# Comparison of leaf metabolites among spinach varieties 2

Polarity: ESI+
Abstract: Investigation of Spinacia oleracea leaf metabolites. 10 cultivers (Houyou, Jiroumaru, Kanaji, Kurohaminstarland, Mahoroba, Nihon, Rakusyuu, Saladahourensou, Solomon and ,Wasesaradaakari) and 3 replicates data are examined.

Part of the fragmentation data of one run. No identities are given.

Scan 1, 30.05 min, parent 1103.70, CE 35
485.44(8.14) 486.35(23.54) 487.29(14.58)
608.44(5.73) 647.27(15.25) 648.32(24.37)
649.44(15.33) 665.26(23.93) 666.29(100.00)
667.36(62.21) 835.48(7.90) 861.33(5.56)
892.55(6.29) 893.60(11.90) 972.45(6.40)
1044.81(5.57) 1045.42(17.31) 1085.65(47.27)

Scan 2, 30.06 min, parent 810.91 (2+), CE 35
666.10(16.46) 679.81(33.94) 680.45(32.67)
722.39(11.40) 723.02(6.92) 727.76(5.42)
736.58(100.00) 737.52(12.77) 787.87(8.17)
788.61(12.16) 793.20(11.35) 801.61(5.48)
1065.57(7.34) 1066.51(5.80) 1164.53(20.10)
1165.53(8.84) 1221.57(6.60) 1222.66(6.59)

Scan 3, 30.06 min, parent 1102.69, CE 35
339.24(9.30) 391.38(4.65) 485.27(20.04)
486.23(18.59) 607.41(11.29) 608.42(8.86)
647.31(28.64) 648.40(27.44) 665.33(100.00)
666.33(78.42) 892.40(7.24) 893.55(8.85)
971.44(6.51) 989.56(4.34) 1043.79(9.17)
1044.60(17.65) 1083.76(14.34) 1084.64(40.94)

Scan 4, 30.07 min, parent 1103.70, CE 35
486.36(23.60) 487.30(20.15) 608.21(11.19)
609.51(9.32) 647.34(13.40) 648.25(44.80)
649.34(21.04) 665.28(38.43) 666.37(100.00)
667.39(97.31) 892.84(16.81) 893.72(16.80)
894.57(11.91) 972.47(12.27) 990.47(9.12)
1045.29(35.21) 1075.26(6.43) 1085.57(58.64)

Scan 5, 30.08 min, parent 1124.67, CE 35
863.74(2.05) 864.60(1.78) 898.57(1.31)
899.74(1.47) 994.58(5.89) 995.70(6.00)
1037.64(2.65) 1038.70(4.18) 1062.75(1.60)
1065.68(67.77) 1066.66(100.00) 1067.69(2.38)
1095.66(3.01) 1096.77(3.10) 1105.67(15.76)
1106.72(25.00)

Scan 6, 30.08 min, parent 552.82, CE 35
324.15(35.18) 362.19(20.79) 425.99(95.17)
456.95(28.39) 460.66(51.51) 466.36(46.78)
467.68(26.03) 481.63(48.54) 490.12(46.09)
494.75(18.55) 495.74(36.69) 498.26(24.23)
505.10(27.37) 510.14(22.50) 519.52(22.64)
529.49(47.71) 538.63(22.90) 542.02(100.00)

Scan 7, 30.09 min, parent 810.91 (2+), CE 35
308.17(5.58) 666.11(21.84) 680.09(87.94)
680.90(9.22) 722.63(24.32) 728.04(10.88)
736.30(100.00) 736.99(89.36) 788.21(27.25)
793.16(12.43) 794.00(5.98) 801.72(6.43)
1065.50(11.25) 1066.51(6.93) 1164.54(27.49)
1165.58(13.54) 1221.50(11.91) 1222.52(4.84)

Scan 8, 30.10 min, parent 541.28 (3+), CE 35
456.33(1.41) 475.02(1.82) 482.33(1.62)
491.59(12.10) 498.08(4.22) 509.85(8.87)
520.22(1.13) 525.03(1.76) 525.81(5.15)
529.45(1.51) 583.04(1.98) 680.16(5.36)
736.76(100.00) 737.47(5.90)

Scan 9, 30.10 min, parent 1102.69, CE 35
339.18(4.69) 485.32(21.68) 486.31(11.85)
504.42(5.00) 607.34(12.98) 647.26(24.74)
648.34(14.23) 665.31(100.00) 666.38(45.07)
745.36(5.05) 891.50(8.69) 892.43(10.72)
970.50(4.89) 971.51(5.42) 1043.40(9.41)
1044.41(9.52) 1083.55(20.28) 1084.56(26.20)

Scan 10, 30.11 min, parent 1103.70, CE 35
339.19(6.23) 485.52(11.56) 486.31(22.77)
487.29(21.62) 608.24(14.14) 609.27(6.57)
647.24(10.27) 648.25(23.24) 649.42(25.71)
665.28(39.89) 666.31(100.00) 667.36(94.73)
894.38(7.89) 972.39(9.83) 1045.42(26.44)
1075.50(10.32) 1085.01(11.05) 1085.67(66.31)

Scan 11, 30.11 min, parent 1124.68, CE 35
863.53(2.19) 864.63(1.87) 898.64(1.31)
899.73(1.68) 949.78(1.42) 994.73(4.35)
995.67(6.90) 1037.67(2.38) 1038.69(4.47)
1062.62(1.56) 1065.78(69.68) 1066.69(100.00)
1067.66(1.86) 1095.72(2.29) 1096.79(3.56)
1105.71(12.67) 1106.71(26.29)

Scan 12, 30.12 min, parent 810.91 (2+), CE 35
666.07(15.34) 679.78(26.68) 680.51(29.52)
722.38(9.86) 723.12(7.95) 727.70(5.50)
736.62(100.00) 737.43(7.78) 788.10(19.26)
793.24(7.62) 794.02(3.37) 994.45(5.32)
1065.50(7.60) 1066.55(4.30) 1164.56(19.91)
1165.56(9.71) 1221.50(6.62) 1222.62(5.20)

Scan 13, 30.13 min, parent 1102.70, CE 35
339.17(5.66) 485.31(21.41) 486.30(25.17)
607.35(10.17) 608.38(6.73) 647.33(22.29)
648.37(32.69) 665.32(100.00) 666.33(86.18)
891.44(5.19) 892.39(13.79) 893.44(10.41)
971.53(6.10) 989.60(5.25) 1043.52(9.46)
1044.47(23.35) 1083.79(18.33) 1084.75(42.36)

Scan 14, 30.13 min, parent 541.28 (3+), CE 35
482.26(2.93) 491.60(16.88) 497.69(2.18)
498.34(4.32) 504.23(1.12) 509.86(12.16)
519.75(1.28) 525.85(5.02) 583.21(2.18)
626.33(1.08) 680.16(8.25) 736.43(21.15)
737.03(100.00)

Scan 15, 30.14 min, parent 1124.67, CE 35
767.46(1.01) 863.68(1.65) 864.64(2.04)
898.68(1.86) 899.61(1.59) 994.63(7.92)
995.73(5.87) 1037.64(2.97) 1038.66(3.66)
1061.66(1.23) 1062.73(1.58) 1065.64(92.82)
1066.64(100.00) 1067.60(1.43) 1095.64(3.44)
1096.68(4.26) 1105.70(22.28) 1106.69(25.90)

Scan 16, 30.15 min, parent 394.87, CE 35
169.05(12.18) 202.81(8.54) 215.35(10.64)
218.58(11.54) 236.80(9.65) 264.34(10.90)
307.36(13.10) 312.11(100.00) 323.32(8.57)
326.01(11.02) 331.09(8.83) 336.41(14.88)
358.57(13.29) 359.20(23.47) 367.19(9.69)
376.29(53.47) 377.06(52.34) 380.35(12.89)

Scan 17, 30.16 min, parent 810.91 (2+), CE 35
538.46(4.58) 666.11(26.59) 679.86(53.42)
680.52(40.31) 722.67(29.27) 727.66(4.89)
736.29(93.75) 737.01(100.00) 788.06(31.42)
793.16(15.67) 793.96(5.27) 801.76(9.52)
994.48(7.64) 1065.50(11.07) 1164.60(32.64)
1165.65(15.39) 1221.53(11.12) 1222.51(6.76)

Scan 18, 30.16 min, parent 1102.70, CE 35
339.36(6.38) 485.31(25.85) 486.29(20.02)
487.43(5.55) 607.37(9.34) 608.45(8.52)
647.32(21.34) 648.27(19.65) 665.36(90.38)
666.36(100.00) 891.57(5.36) 892.55(15.10)
893.40(7.43) 971.37(5.41) 1043.58(7.80)
1044.54(21.34) 1083.72(12.83) 1084.63(40.43)

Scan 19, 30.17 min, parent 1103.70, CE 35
340.25(8.51) 485.44(10.18) 486.35(27.66)
487.20(15.64) 488.29(7.98) 608.39(10.44)
634.30(7.38) 647.41(14.51) 648.38(22.44)
649.42(28.44) 665.26(45.36) 666.34(100.00)
667.41(78.81) 893.48(12.10) 990.36(12.59)
1045.61(44.60) 1084.78(8.79) 1085.71(46.12)

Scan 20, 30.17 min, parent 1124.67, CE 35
863.58(2.04) 864.54(2.06) 898.61(1.47)
899.66(1.56) 948.58(1.06) 949.73(1.33)
994.62(6.09) 995.70(7.24) 1037.70(2.65)
1038.66(4.14) 1062.72(1.54) 1065.70(74.41)
1066.66(100.00) 1067.62(1.17) 1095.70(2.13)
1096.74(3.70) 1105.74(17.02) 1106.68(25.63)

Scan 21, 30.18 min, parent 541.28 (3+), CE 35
456.15(1.71) 482.27(1.75) 491.55(15.65)
498.40(2.68) 509.87(12.32) 510.58(1.64)
525.82(4.57) 582.87(2.86) 583.61(1.65)
680.33(5.19) 736.29(21.47) 736.94(100.00)

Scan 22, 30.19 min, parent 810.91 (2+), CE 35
665.82(12.03) 666.55(17.96) 680.06(78.91)
680.92(11.79) 722.47(19.41) 723.18(12.35)
727.92(10.96) 736.38(100.00) 737.00(74.95)
788.11(28.96) 793.14(11.91) 801.75(7.70)
1065.52(12.88) 1066.46(5.33) 1164.51(26.56)
1165.54(13.23) 1221.54(13.45) 1222.56(7.91)

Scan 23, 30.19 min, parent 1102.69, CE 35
339.17(7.74) 485.33(26.95) 486.27(18.58)
607.40(9.65) 608.48(6.65) 647.28(18.86)
648.39(29.03) 665.24(76.22) 666.37(100.00)
746.53(4.52) 892.40(12.21) 971.41(10.25)
989.63(5.51) 1043.60(4.87) 1044.49(22.80)
1074.52(4.56) 1083.93(8.34) 1084.62(38.70)

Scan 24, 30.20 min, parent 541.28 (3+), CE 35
491.54(10.67) 498.09(3.33) 509.89(8.89)
524.81(1.14) 526.01(3.67) 583.04(2.94)
626.39(1.03) 680.41(3.59) 736.80(100.00)

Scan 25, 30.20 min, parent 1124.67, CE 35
863.55(2.01) 864.61(2.06) 898.67(1.51)
899.69(1.75) 949.79(1.31) 994.56(6.43)
995.70(7.94) 1037.65(2.69) 1038.60(4.04)
1062.86(1.62) 1065.81(78.56) 1066.68(100.00)
1067.75(2.34) 1095.65(2.23) 1096.69(4.86)
1105.70(15.28) 1106.70(31.84)

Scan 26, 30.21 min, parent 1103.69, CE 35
485.29(12.15) 486.39(24.34) 487.38(20.51)
608.34(10.65) 609.43(8.84) 647.31(9.61)
648.37(22.60) 649.28(14.18) 665.30(39.43)
666.34(100.00) 667.35(73.39) 893.51(13.60)
894.44(9.24) 972.42(8.64) 1044.77(17.30)
1045.52(15.59) 1075.25(8.78) 1085.49(52.15)

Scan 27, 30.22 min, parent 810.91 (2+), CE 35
665.84(12.46) 666.65(10.57) 680.06(76.51)
680.95(8.05) 722.38(7.15) 723.04(10.43)
727.74(8.80) 736.41(100.00) 737.08(76.86)
788.14(20.28) 793.64(12.31) 801.66(7.12)
994.44(5.32) 1065.49(13.11) 1066.57(6.90)
1164.52(31.71) 1165.59(15.23) 1221.62(12.48)

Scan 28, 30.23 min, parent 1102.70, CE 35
339.25(6.56) 485.34(17.74) 486.24(20.85)
607.33(11.60) 608.27(9.17) 632.32(5.87)
647.26(23.52) 648.41(29.52) 665.34(84.08)
666.33(100.00) 876.41(5.84) 892.48(11.93)
893.57(7.38) 971.52(6.93) 989.26(9.22)
1044.40(22.64) 1083.89(12.07) 1084.71(37.01)

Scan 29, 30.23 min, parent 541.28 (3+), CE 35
453.98(1.54) 475.29(1.18) 482.27(1.30)
491.61(12.62) 498.12(4.00) 509.93(8.03)
525.87(6.21) 583.24(1.82) 626.44(1.51)
627.35(1.14) 680.18(4.53) 736.80(100.00)
737.46(5.97) 808.55(1.08)

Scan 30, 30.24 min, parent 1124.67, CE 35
863.61(2.24) 864.62(2.23) 898.53(1.80)
899.61(1.26) 949.69(1.36) 994.62(6.11)
995.65(7.59) 1037.70(3.38) 1038.65(4.08)
1062.65(1.48) 1065.59(79.98) 1066.63(100.00)
1067.61(1.12) 1095.68(3.24) 1096.68(4.31)
1105.65(20.04) 1106.62(24.41)

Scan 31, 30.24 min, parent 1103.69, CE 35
485.35(11.06) 486.31(21.81) 487.27(12.07)
607.46(6.98) 608.58(8.45) 609.38(6.63)
647.46(9.56) 648.27(28.71) 649.26(21.23)
665.29(36.65) 666.30(100.00) 667.31(55.18)
893.43(14.03) 972.56(7.33) 1044.72(14.88)
1045.51(23.80) 1084.82(11.94) 1085.77(38.45)

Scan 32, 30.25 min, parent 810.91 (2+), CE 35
666.08(13.18) 680.07(52.49) 680.92(5.33)
722.62(9.11) 727.68(4.54) 736.58(100.00)
737.40(12.62) 788.11(16.35) 789.03(3.73)
793.17(6.84) 793.94(3.10) 801.73(4.30)
994.53(3.62) 1065.45(7.93) 1066.41(3.52)
1164.57(16.06) 1165.52(10.53) 1221.64(9.23)

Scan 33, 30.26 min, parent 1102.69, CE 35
339.20(7.66) 485.37(23.73) 486.31(13.07)
504.27(5.77) 607.33(13.42) 608.41(5.11)
647.34(31.15) 648.43(14.14) 665.29(100.00)
666.39(44.70) 891.33(7.19) 892.38(11.90)
893.42(4.88) 971.49(5.88) 1043.34(14.43)
1044.51(12.25) 1083.57(18.90) 1084.61(22.16)

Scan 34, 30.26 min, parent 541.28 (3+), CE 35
475.10(1.18) 482.34(1.36) 491.57(15.30)
498.14(3.27) 509.82(7.22) 525.85(5.94)
529.44(1.04) 583.00(2.49) 626.38(1.09)
680.34(6.38) 728.38(1.05) 736.87(100.00)

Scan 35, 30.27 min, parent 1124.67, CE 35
863.52(1.45) 864.52(1.96) 899.65(1.89)
948.77(1.19) 949.76(1.59) 994.53(4.72)
995.58(7.78) 1037.63(1.99) 1038.66(4.18)
1061.67(1.06) 1062.73(2.21) 1065.71(64.26)
1066.65(100.00) 1067.63(1.70) 1095.59(1.65)
1096.71(3.72) 1105.74(13.79) 1106.70(25.00)

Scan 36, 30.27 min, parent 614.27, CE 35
249.14(22.50) 325.33(15.78) 402.36(19.20)
437.80(16.30) 450.61(19.80) 456.09(28.39)
471.47(18.76) 508.23(17.93) 525.59(36.08)
531.41(34.81) 538.03(16.75) 555.55(27.12)
567.21(20.30) 582.14(17.63) 583.50(24.44)
591.21(23.97) 596.96(100.00) 605.33(19.42)

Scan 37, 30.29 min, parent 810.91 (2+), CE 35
666.04(18.42) 680.10(87.50) 680.91(11.21)
722.63(19.96) 728.21(9.43) 736.42(100.00)
737.02(92.38) 788.07(26.32) 788.95(7.09)
792.84(4.57) 793.61(8.44) 801.64(8.10)
1065.53(12.68) 1066.50(6.45) 1164.47(27.91)
1165.51(14.22) 1221.53(9.34) 1222.61(11.00)

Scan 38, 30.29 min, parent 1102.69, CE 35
339.32(6.76) 485.32(23.85) 486.31(19.18)
607.26(13.65) 608.38(10.63) 647.36(32.86)
648.28(24.11) 665.24(87.99) 666.25(100.00)
746.30(7.86) 891.40(6.30) 892.46(13.01)
893.35(6.05) 971.53(5.91) 1043.49(12.49)
1044.43(26.68) 1083.68(12.37) 1084.68(41.04)

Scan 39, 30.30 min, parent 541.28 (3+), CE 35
404.93(1.43) 482.15(1.52) 491.58(11.08)
498.42(2.76) 509.96(7.96) 525.90(5.04)
529.63(1.03) 583.06(1.57) 626.39(1.04)
680.14(4.58) 736.84(100.00)

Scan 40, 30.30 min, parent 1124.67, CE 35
863.54(1.49) 864.53(1.91) 898.65(1.05)
899.69(1.40) 949.60(1.14) 994.57(5.09)
995.59(6.83) 1037.81(2.67) 1038.68(3.54)
1062.70(1.36) 1065.65(64.36) 1066.64(100.00)
1067.56(1.98) 1095.64(2.31) 1096.77(3.64)
1105.69(13.13) 1106.69(24.87)

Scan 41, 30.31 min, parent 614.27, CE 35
336.22(44.75) 398.40(55.47) 399.20(56.35)
400.40(71.58) 415.22(40.65) 438.22(42.77)
448.11(55.03) 451.18(35.84) 452.33(66.16)
453.41(50.00) 470.89(35.25) 478.54(37.74)
510.67(50.20) 530.70(36.33) 539.95(93.26)
548.59(34.30) 596.86(100.00) 605.53(36.69)

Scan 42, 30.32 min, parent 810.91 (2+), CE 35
666.14(14.42) 680.06(55.42) 680.98(5.73)
722.38(9.33) 723.05(4.91) 727.60(4.02)
728.58(3.78) 736.57(100.00) 737.53(10.29)
788.15(16.02) 793.12(6.54) 1065.52(9.01)
1066.52(4.27) 1164.52(17.75) 1165.45(10.76)
1166.64(4.05) 1221.53(9.10) 1222.61(3.77)

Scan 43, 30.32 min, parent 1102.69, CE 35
339.17(6.71) 391.29(4.09) 485.34(21.35)
486.30(13.10) 607.38(7.52) 608.30(4.17)
647.30(27.10) 648.31(16.93) 665.31(100.00)
666.37(51.42) 891.66(5.54) 892.51(8.44)
893.42(4.19) 971.61(4.41) 1043.39(10.14)
1044.51(15.03) 1083.80(20.52) 1084.67(19.67)

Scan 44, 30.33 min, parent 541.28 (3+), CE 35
482.40(1.15) 491.59(9.89) 498.18(2.41)
509.97(7.90) 526.00(5.41) 583.19(2.60)
680.36(5.83) 736.91(100.00)

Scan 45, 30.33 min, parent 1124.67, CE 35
863.45(1.29) 864.49(2.15) 899.61(1.41)
994.54(3.28) 995.67(6.29) 1037.65(1.63)
1038.62(3.07) 1062.79(1.32) 1065.64(43.36)
1066.63(100.00) 1067.53(1.65) 1095.72(1.37)
1096.72(3.65) 1105.69(9.80) 1106.68(25.15)

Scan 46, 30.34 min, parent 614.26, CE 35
307.15(13.43) 398.41(18.84) 401.16(22.45)
450.23(11.42) 467.49(12.74) 525.08(23.94)
531.61(27.32) 539.24(12.02) 539.87(25.02)
555.39(11.03) 556.37(13.67) 566.28(18.92)
567.38(23.24) 568.04(11.49) 592.69(17.19)
596.63(100.00) 597.28(31.88) 605.13(27.95)

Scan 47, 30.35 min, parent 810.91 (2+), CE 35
666.02(11.57) 679.80(28.86) 680.48(30.42)
722.44(6.90) 723.04(5.55) 727.66(2.96)
728.61(2.96) 736.60(100.00) 737.48(9.42)
788.15(17.26) 789.03(4.84) 793.14(5.72)
994.40(2.84) 1065.52(7.05) 1066.63(3.28)
1164.56(14.88) 1165.55(8.97) 1221.54(6.57)

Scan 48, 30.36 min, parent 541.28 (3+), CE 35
474.96(1.09) 482.20(1.50) 491.45(14.21)
498.08(3.96) 509.93(9.44) 525.92(8.56)
582.92(1.52) 626.32(1.31) 680.13(5.02)
728.46(1.00) 736.76(100.00) 737.47(9.72)

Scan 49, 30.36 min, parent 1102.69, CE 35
339.29(4.49) 485.40(20.00) 486.34(13.10)
504.24(4.10) 607.34(8.64) 608.41(4.96)
647.34(26.20) 648.45(14.23) 665.26(100.00)
666.31(42.72) 745.38(4.99) 891.49(7.75)
892.46(10.16) 970.64(6.16) 1043.43(12.41)
1044.47(11.40) 1083.61(20.86) 1084.67(29.03)

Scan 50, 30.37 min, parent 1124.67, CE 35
863.56(2.15) 864.51(2.03) 898.61(2.01)
899.70(1.37) 949.71(1.32) 994.67(6.56)
995.60(6.27) 1037.71(3.58) 1038.66(3.67)
1061.76(1.54) 1062.84(1.74) 1065.68(100.00)
1066.65(95.07) 1067.57(1.85) 1095.59(3.06)
1096.65(4.01) 1105.69(21.69) 1106.70(24.52)

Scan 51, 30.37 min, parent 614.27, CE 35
316.23(9.99) 412.96(16.36) 415.25(25.98)
438.37(20.84) 451.44(19.32) 452.34(22.22)
482.08(12.30) 524.89(16.38) 538.94(12.88)
539.61(15.11) 547.43(23.75) 556.42(11.90)
566.91(25.44) 580.98(20.81) 582.56(11.56)
591.32(32.59) 595.76(9.94) 596.86(100.00)

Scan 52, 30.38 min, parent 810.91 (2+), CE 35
308.27(4.28) 666.04(17.00) 679.87(42.26)
680.48(26.20) 722.66(20.35) 728.02(7.09)
736.38(100.00) 737.03(66.11) 788.09(24.98)
793.30(8.87) 801.88(6.59) 994.61(5.20)
1065.40(10.08) 1066.52(5.68) 1164.59(22.12)
1165.56(12.11) 1221.56(9.81) 1222.60(7.57)

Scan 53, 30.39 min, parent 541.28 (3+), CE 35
456.30(1.07) 475.04(1.58) 482.35(2.02)
491.53(12.44) 498.20(3.95) 509.98(9.40)
525.97(4.09) 533.59(1.61) 583.05(2.59)
626.32(1.31) 680.29(3.85) 736.85(100.00)
737.91(1.11) 1066.60(1.54)

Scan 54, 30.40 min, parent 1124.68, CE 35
863.51(2.03) 864.71(2.16) 898.53(2.13)
899.61(1.28) 948.64(1.62) 994.61(6.65)
995.63(6.91) 1037.59(3.37) 1038.63(4.24)
1061.76(1.52) 1062.79(1.09) 1065.61(92.58)
1066.63(100.00) 1067.60(1.81) 1095.59(3.26)
1096.70(3.89) 1105.68(21.46) 1106.65(25.83)

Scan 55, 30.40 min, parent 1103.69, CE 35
485.37(11.11) 486.32(21.02) 487.36(16.03)
608.45(19.57) 647.63(12.06) 648.48(53.08)
649.48(32.76) 665.25(58.94) 666.32(100.00)
667.37(99.80) 892.50(13.06) 893.41(16.04)
894.35(18.48) 972.53(15.64) 1045.52(39.92)
1075.46(10.19) 1085.06(15.41) 1085.70(64.79)

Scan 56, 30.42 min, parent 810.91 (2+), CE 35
666.12(24.26) 680.13(91.99) 681.08(8.62)
722.69(21.50) 727.83(7.56) 736.27(96.88)
737.00(100.00) 788.14(33.64) 788.98(5.96)
793.39(7.71) 794.15(8.16) 994.43(6.67)
1065.55(12.84) 1066.61(6.68) 1164.55(30.62)
1165.58(14.26) 1221.63(10.80) 1222.57(6.70)

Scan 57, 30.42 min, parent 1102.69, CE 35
339.17(6.96) 485.36(17.94) 486.37(16.96)
504.39(6.68) 607.34(10.72) 608.36(6.24)
647.27(31.96) 648.27(20.10) 665.31(100.00)
666.36(71.44) 891.45(5.83) 892.56(13.21)
970.50(5.09) 971.49(5.35) 1043.57(8.04)
1044.59(22.74) 1083.56(12.11) 1084.63(37.87)

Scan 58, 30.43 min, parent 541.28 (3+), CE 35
453.87(1.60) 482.20(2.29) 491.59(12.28)
498.20(2.05) 509.94(8.42) 525.71(4.00)
582.99(1.62) 626.28(1.06) 680.24(4.14)
736.88(100.00)

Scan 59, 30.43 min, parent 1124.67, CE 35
863.44(1.59) 864.49(1.50) 899.61(1.29)
949.54(1.03) 994.60(4.99) 995.71(8.24)
1037.70(2.68) 1038.70(4.52) 1062.79(1.35)
1065.70(66.99) 1066.65(100.00) 1067.58(1.55)
1095.62(2.67) 1096.54(3.73) 1105.65(13.62)
1106.65(24.32)

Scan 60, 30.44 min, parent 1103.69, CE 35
340.42(7.20) 485.48(18.08) 486.38(22.84)
487.38(17.21) 608.49(14.16) 609.41(7.33)
647.26(16.26) 648.39(32.13) 649.38(19.56)
665.39(43.63) 666.32(100.00) 667.30(72.56)
892.59(8.37) 893.78(8.78) 1044.87(17.14)
1045.55(24.66) 1075.51(6.38) 1085.62(79.39)

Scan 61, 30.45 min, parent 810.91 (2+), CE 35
666.02(11.97) 680.08(55.18) 681.06(4.68)
722.66(14.64) 727.75(5.73) 736.59(100.00)
737.38(13.38) 787.94(13.83) 788.65(9.72)
793.61(7.22) 801.71(4.63) 994.48(5.00)
1065.54(7.04) 1066.55(2.98) 1164.55(15.98)
1165.58(10.18) 1221.60(6.96) 1222.58(4.04)

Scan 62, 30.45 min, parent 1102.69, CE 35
339.18(6.34) 485.33(17.79) 486.33(16.47)
504.36(4.67) 607.32(7.98) 647.29(30.25)
648.40(14.15) 665.30(100.00) 666.32(45.56)
745.35(5.09) 891.45(7.35) 892.46(9.16)
970.50(4.76) 988.55(5.99) 1043.42(13.11)
1044.46(11.72) 1083.56(18.08) 1084.53(21.81)

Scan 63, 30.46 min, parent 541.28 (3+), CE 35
453.90(1.11) 456.27(1.20) 474.93(1.40)
482.38(1.50) 491.52(13.44) 492.19(1.00)
498.15(3.71) 509.90(9.82) 525.86(6.19)
583.26(1.57) 680.24(6.38) 728.65(1.18)
736.77(100.00) 737.43(14.93)

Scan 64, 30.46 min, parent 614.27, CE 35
308.12(10.09) 371.30(15.38) 397.07(8.64)
399.33(10.14) 400.45(45.68) 439.08(12.57)
448.35(10.82) 450.46(33.30) 451.37(14.72)
456.41(13.65) 485.00(16.02) 500.01(18.57)
521.86(21.33) 531.21(25.68) 553.33(13.51)
555.30(14.34) 567.11(20.06) 596.81(100.00)

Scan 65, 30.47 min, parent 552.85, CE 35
324.17(62.06) 390.38(32.15) 425.95(37.79)
439.28(40.14) 451.42(64.99) 457.09(55.71)
460.67(37.67) 481.30(41.97) 489.63(100.00)
496.04(40.75) 527.65(35.35) 529.29(31.54)
533.92(37.50) 536.02(41.31) 538.33(31.98)
540.08(45.12) 541.68(68.65) 543.41(52.83)

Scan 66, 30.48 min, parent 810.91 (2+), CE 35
665.92(10.44) 666.66(4.90) 679.86(29.93)
680.51(26.29) 722.44(9.10) 723.20(8.85)
728.10(3.05) 736.61(100.00) 737.50(9.22)
788.12(18.90) 793.19(7.90) 801.76(5.54)
994.40(4.05) 1065.50(6.82) 1164.52(16.59)
1165.57(11.21) 1221.53(8.20) 1222.54(5.06)

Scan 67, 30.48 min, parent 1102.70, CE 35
339.21(6.13) 485.34(21.61) 486.30(14.25)
504.32(4.30) 598.31(4.91) 607.30(8.71)
608.37(5.96) 647.33(26.83) 648.27(15.66)
665.33(100.00) 666.35(48.85) 891.57(8.20)
892.51(10.91) 971.59(5.65) 1043.42(12.56)
1044.39(10.28) 1083.54(18.84) 1084.58(30.25)

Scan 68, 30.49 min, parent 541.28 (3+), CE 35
405.01(1.19) 475.16(1.30) 491.51(11.81)
498.39(2.32) 509.84(8.52) 525.80(6.77)
582.93(1.57) 626.31(1.29) 680.31(5.47)
736.83(100.00) 737.44(4.92)

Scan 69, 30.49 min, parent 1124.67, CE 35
863.57(1.54) 864.63(1.86) 898.57(1.52)
899.70(1.77) 949.70(1.15) 994.58(5.71)
995.63(6.81) 1037.75(2.26) 1038.69(3.99)
1062.75(1.68) 1065.72(59.72) 1066.68(100.00)
1067.81(1.42) 1095.76(2.16) 1096.75(4.24)
1105.70(13.96) 1106.70(25.61)

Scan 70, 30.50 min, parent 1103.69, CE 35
339.52(11.79) 485.27(19.36) 486.44(25.66)
487.31(15.39) 488.15(7.10) 609.41(8.61)
647.28(12.63) 648.31(27.88) 649.33(18.57)
665.38(54.05) 666.33(100.00) 667.32(91.94)
746.34(9.53) 893.45(18.08) 894.25(11.57)
972.23(8.11) 1045.51(40.70) 1085.55(78.12)

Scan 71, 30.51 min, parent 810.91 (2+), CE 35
666.05(14.79) 679.84(22.08) 680.46(27.08)
722.39(8.24) 723.16(4.92) 727.88(4.26)
736.57(100.00) 737.43(9.40) 787.90(9.66)
788.64(11.08) 793.18(8.48) 801.69(4.75)
1065.46(5.27) 1066.43(4.34) 1164.55(18.12)
1165.54(9.08) 1221.56(4.42) 1222.64(4.59)

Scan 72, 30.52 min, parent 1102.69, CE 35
339.31(7.81) 485.34(24.67) 486.33(20.41)
487.24(5.47) 504.32(5.02) 607.26(7.21)
608.39(5.17) 647.31(28.42) 648.37(27.10)
665.27(100.00) 666.36(84.42) 892.35(12.38)
893.45(6.89) 971.51(6.75) 1043.36(5.58)
1044.41(24.15) 1083.75(17.48) 1084.71(41.60)

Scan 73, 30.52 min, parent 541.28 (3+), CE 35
482.19(2.42) 491.56(12.77) 498.10(4.07)
509.92(9.59) 525.86(6.23) 582.86(2.59)
626.31(1.35) 680.27(5.50) 736.79(100.00)
737.44(12.38)

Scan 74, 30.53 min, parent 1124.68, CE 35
863.57(1.66) 864.59(1.45) 898.62(1.81)
899.72(1.26) 994.68(5.44) 995.66(6.45)
1037.71(2.47) 1038.67(3.24) 1061.76(1.18)
1062.71(1.68) 1065.72(80.81) 1066.66(100.00)
1067.67(1.48) 1095.79(3.14) 1096.69(2.73)
1105.72(19.12) 1106.70(24.49)
